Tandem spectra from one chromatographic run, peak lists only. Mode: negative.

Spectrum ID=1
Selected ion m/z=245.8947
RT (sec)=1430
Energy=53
Product m/z	rel. int.
61.9884	10000
63.9926	152
91.9219	206
245.8949	248

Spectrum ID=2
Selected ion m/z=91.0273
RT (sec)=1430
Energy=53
Product m/z	rel. int.
56.8646	10000
57.1695	8794
62.8477	8901
71.5232	9761
88.8436	9517

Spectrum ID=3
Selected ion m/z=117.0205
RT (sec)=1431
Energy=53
Product m/z	rel. int.
73.0298	10000
99.9267	4451
117.0211	3843

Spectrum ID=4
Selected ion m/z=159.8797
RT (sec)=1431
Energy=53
Product m/z	rel. int.
61.9884	10000
103.6020	1053
141.8692	3486
159.8794	1349

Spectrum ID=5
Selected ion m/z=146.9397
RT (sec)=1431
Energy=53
Product m/z	rel. int.
61.9884	10000

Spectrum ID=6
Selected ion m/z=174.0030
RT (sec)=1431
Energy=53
Product m/z	rel. int.
50.2742	1021
54.9419	983
61.9884	10000
69.7981	1049
80.4282	1116
85.1766	1076
91.9881	1107
106.2153	1096
132.2976	1134
137.7650	1247

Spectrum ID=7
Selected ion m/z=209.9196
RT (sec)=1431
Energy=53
Product m/z	rel. int.
61.9883	10000
61.9910	1451
65.8919	1329
78.9923	1371
89.9265	9941

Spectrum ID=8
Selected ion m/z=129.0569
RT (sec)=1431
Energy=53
Product m/z	rel. int.
67.2865	1781
84.9437	10000
89.5534	1580
91.9887	2583
108.5829	2051
108.9195	1924
117.7758	1547

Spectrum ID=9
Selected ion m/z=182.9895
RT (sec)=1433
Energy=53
Product m/z	rel. int.
68.9958	10000
112.9871	2600

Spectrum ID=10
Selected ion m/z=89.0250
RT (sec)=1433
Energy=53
Product m/z	rel. int.
56.2423	178
58.3201	169
64.5146	183
71.0137	314
74.5416	209
82.5383	196
87.0090	199
89.0252	10000

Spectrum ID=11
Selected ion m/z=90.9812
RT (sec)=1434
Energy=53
Product m/z	rel. int.
50.6126	9624
50.9459	8735
53.2344	10000

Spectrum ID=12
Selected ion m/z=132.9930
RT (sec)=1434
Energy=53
Product m/z	rel. int.
68.9957	10000
73.4870	1715
88.9264	1781
90.3336	2190
101.4716	1920

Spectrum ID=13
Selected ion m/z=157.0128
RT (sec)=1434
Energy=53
Product m/z	rel. int.
62.7632	3127
73.6329	4673
85.8632	3730
89.0256	10000
91.9898	5732
108.2687	3955
129.4079	4192
154.6266	4229

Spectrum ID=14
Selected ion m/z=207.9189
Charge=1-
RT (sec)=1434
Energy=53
Product m/z	rel. int.
52.3639	1171
58.5505	1271
61.9884	10000
65.9385	1135

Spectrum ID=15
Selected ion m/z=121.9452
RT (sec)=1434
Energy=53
Product m/z	rel. int.
61.9882	10000
91.9893	2432
94.0307	5288

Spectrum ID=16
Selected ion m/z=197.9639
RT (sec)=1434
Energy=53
Product m/z	rel. int.
61.9883	10000
62.6994	520
66.5210	493
68.9960	926
72.3137	508
72.8323	599
91.9905	623
95.8095	609
97.5111	528
101.4567	715
139.3257	609
141.5161	582

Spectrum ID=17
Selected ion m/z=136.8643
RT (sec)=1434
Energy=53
Product m/z	rel. int.
55.1377	1880
71.5973	1656
80.8394	2172
92.3971	1963
92.7562	1946
93.0356	3311
108.9010	3223
136.8642	10000

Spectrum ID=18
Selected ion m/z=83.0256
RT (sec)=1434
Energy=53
Product m/z	rel. int.
53.5528	1378
55.6288	1593
58.9286	1644
66.5983	1501
74.5543	1604
83.0256	10000

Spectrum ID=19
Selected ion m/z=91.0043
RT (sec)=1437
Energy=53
Product m/z	rel. int.
56.4116	7500
61.4978	8994
66.5073	8188
70.0066	8452
72.0474	9731
74.4101	9292
77.6222	10000
78.3817	8838
84.8530	9263

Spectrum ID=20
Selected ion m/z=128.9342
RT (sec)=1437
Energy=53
Product m/z	rel. int.
50.3475	867
53.5035	959
54.4711	909
56.6127	868
56.8043	923
60.4735	798
65.5683	876
84.9439	10000
91.9911	1953

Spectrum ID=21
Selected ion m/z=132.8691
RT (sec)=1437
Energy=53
Product m/z	rel. int.
65.9514	1065
68.9958	5962
112.9869	1466
132.8692	10000

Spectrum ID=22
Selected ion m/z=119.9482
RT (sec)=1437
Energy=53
Product m/z	rel. int.
61.9883	10000
62.4798	479
78.1373	532
83.3581	550
88.8153	515
90.7634	575
95.1066	620

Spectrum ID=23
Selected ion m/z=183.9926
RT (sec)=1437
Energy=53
Product m/z	rel. int.
57.9758	1045
68.9958	10000
69.9992	4370
73.9070	648
76.0087	679
113.9902	1926
121.0531	690

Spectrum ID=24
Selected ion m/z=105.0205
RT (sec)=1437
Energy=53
Product m/z	rel. int.
55.9956	839
56.7455	908
59.0138	10000
62.6360	919
63.3953	902
70.4240	878
84.8147	994

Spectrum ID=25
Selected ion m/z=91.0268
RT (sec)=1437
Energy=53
Product m/z	rel. int.
51.1884	9634
59.9852	10000
60.2054	7954

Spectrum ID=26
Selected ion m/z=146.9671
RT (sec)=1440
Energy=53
Product m/z	rel. int.
61.9883	10000

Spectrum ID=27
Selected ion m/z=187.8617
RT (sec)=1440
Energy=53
Product m/z	rel. int.
61.9884	10000
63.9702	103
79.9695	103
91.9885	137
91.9933	122
141.8694	6733
159.8800	4756
187.8612	577

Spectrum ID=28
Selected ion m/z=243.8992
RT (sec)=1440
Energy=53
Product m/z	rel. int.
61.9884	10000
89.9268	371
91.9913	124
98.0227	111
105.9220	119
119.9254	122
197.9076	233
205.9442	121
240.1413	107
243.9009	314

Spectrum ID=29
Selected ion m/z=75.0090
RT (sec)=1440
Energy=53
Product m/z	rel. int.
54.8447	685
58.8755	787
68.7997	679
75.0091	10000

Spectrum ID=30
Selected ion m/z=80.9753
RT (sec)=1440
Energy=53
Product m/z	rel. int.
53.0377	10000
54.1545	8735
59.2396	8081
71.4253	9634

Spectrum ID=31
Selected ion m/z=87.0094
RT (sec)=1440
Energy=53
Product m/z	rel. int.
70.5137	10000
70.8373	9692
80.3379	9165

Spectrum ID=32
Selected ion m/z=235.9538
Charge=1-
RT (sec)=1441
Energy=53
Product m/z	rel. int.
55.3403	576
61.9883	10000
81.1707	677
85.2815	740
153.2559	840
183.0471	747

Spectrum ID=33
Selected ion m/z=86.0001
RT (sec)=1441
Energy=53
Product m/z	rel. int.
52.7366	2122
62.7094	2349
63.9835	2615
74.1103	2429
86.0004	10000

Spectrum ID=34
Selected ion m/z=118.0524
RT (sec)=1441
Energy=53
Product m/z	rel. int.
62.9390	3823
74.0250	10000
76.0721	4578
76.4604	4443

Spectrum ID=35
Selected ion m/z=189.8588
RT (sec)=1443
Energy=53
Product m/z	rel. int.
61.9883	10000
69.9989	149
91.9896	177
143.8665	5859
161.8769	4109
189.8594	750

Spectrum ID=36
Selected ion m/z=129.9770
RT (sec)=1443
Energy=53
Product m/z	rel. int.
51.9481	200
61.9884	10000
80.0654	202
91.9929	457

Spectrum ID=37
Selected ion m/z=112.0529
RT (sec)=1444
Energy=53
Product m/z	rel. int.
66.2057	997
85.9723	1094
94.4538	990
112.0531	10000

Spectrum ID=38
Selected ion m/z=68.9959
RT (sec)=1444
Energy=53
Product m/z	rel. int.
63.8022	10000

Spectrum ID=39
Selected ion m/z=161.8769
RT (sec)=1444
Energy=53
Product m/z	rel. int.
69.0669	2949
91.9907	5820
139.8418	3010
143.0430	3977
143.8668	10000
161.8769	7085

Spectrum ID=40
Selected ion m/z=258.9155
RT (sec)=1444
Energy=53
Product m/z	rel. int.
61.0460	6997
61.9885	8926
79.0310	9404
91.9893	10000
201.8296	8345
236.7911	9429

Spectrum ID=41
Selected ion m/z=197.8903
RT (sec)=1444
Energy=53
Product m/z	rel. int.
54.5193	453
61.7147	509
61.9884	10000
68.0427	522
68.9960	1390
73.4098	542
117.2469	592

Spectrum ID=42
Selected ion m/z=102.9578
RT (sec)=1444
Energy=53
Product m/z	rel. int.
59.3615	9334
67.6098	9532
101.2994	10000

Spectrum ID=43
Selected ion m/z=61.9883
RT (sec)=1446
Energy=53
Product m/z	rel. int.
61.9883	10000

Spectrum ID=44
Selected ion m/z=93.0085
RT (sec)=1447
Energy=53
Product m/z	rel. int.
50.5177	6816
52.0319	6641
65.0146	8521
83.4736	7559
83.4907	8979
93.0103	10000

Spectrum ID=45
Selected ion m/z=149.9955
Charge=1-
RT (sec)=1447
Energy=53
Product m/z	rel. int.
60.2073	5552
91.9907	10000
118.5617	6309
128.3069	6743

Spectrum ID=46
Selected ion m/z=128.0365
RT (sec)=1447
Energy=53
Product m/z	rel. int.
51.0697	2478
66.0833	3384
74.0058	3118
91.9882	5156
91.9933	5806
117.8780	3516
128.0367	10000

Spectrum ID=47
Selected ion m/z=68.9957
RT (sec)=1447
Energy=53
Product m/z	rel. int.
51.1596	10000
52.3636	8570
54.2442	9486
55.4757	9122

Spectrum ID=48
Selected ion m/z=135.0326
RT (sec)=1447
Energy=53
Product m/z	rel. int.
53.9909	1554
65.0145	4782
66.0097	3203
86.8982	1741
87.1018	1803
89.0252	4790
91.9914	4589
92.0262	10000
135.0325	9847

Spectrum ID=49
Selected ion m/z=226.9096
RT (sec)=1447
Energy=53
Product m/z	rel. int.
61.9883	10000
89.9265	4563
90.9343	3005
91.9922	2214
159.1260	1150

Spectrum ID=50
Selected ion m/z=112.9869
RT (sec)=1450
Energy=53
Product m/z	rel. int.
68.9959	10000
112.9869	314

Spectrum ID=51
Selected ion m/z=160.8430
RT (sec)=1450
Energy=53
Product m/z	rel. int.
55.0183	455
58.0051	610
91.9937	615
106.9063	538
110.8608	547
160.8433	10000

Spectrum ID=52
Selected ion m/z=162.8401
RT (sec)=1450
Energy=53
Product m/z	rel. int.
54.0628	430
61.9883	3406
91.9911	1176
162.8405	10000

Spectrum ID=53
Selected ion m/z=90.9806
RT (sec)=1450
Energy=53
Product m/z	rel. int.
52.5611	8491
52.7472	9287
62.3686	10000
65.2542	9199
82.1558	9009

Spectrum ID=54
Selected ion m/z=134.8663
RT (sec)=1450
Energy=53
Product m/z	rel. int.
65.0144	2993
66.0096	1654
89.0250	2639
92.0260	7441
134.8671	10000

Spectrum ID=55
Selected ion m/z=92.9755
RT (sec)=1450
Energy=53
Product m/z	rel. int.
57.0111	9009
70.8034	9983
73.5085	10000
86.1927	9635
86.7609	8617

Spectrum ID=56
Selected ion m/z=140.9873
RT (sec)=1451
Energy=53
Product m/z	rel. int.
70.8199	10000
115.2279	8916

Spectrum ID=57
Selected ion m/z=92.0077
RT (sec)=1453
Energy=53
Product m/z	rel. int.
54.8180	8161
57.8836	8227
75.5671	9218
79.9785	9833
90.2984	10000

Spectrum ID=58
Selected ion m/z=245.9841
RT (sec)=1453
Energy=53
Product m/z	rel. int.
61.9883	10000
91.9916	186
172.1690	123

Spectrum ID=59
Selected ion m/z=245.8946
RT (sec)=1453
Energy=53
Product m/z	rel. int.
61.9883	10000
91.9904	195
212.0570	119
245.8968	215

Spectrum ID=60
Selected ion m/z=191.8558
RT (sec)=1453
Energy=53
Product m/z	rel. int.
61.9883	10000
70.1908	570
86.7132	572
145.8641	4006
163.8741	3076

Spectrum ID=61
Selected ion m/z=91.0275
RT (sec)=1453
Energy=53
Product m/z	rel. int.
52.0754	8340
82.8598	10000

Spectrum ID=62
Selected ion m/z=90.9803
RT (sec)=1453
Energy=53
Product m/z	rel. int.
50.4566	8623
53.4092	9761
59.4451	9883
61.9127	9810
63.2394	10000

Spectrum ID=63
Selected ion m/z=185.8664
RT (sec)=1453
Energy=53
Product m/z	rel. int.
57.9757	2318
61.9884	10000
63.9893	1142
139.8739	4167
157.8849	3787

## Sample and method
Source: Mus musculus
Instrument: Thermo Q Exactive Orbitrap
Preparation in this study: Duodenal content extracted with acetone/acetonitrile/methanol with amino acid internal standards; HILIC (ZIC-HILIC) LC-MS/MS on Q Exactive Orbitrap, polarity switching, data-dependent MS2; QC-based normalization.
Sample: treatment: intracerebroventricular leptin; time: 4 h after injection; material: duodenum intestinal content; dose: 3 µg per mouse; chromatography: HILIC; Merck SeQuant ZIC-HILIC (150 x 2.1 mm, 5 µm)
Project: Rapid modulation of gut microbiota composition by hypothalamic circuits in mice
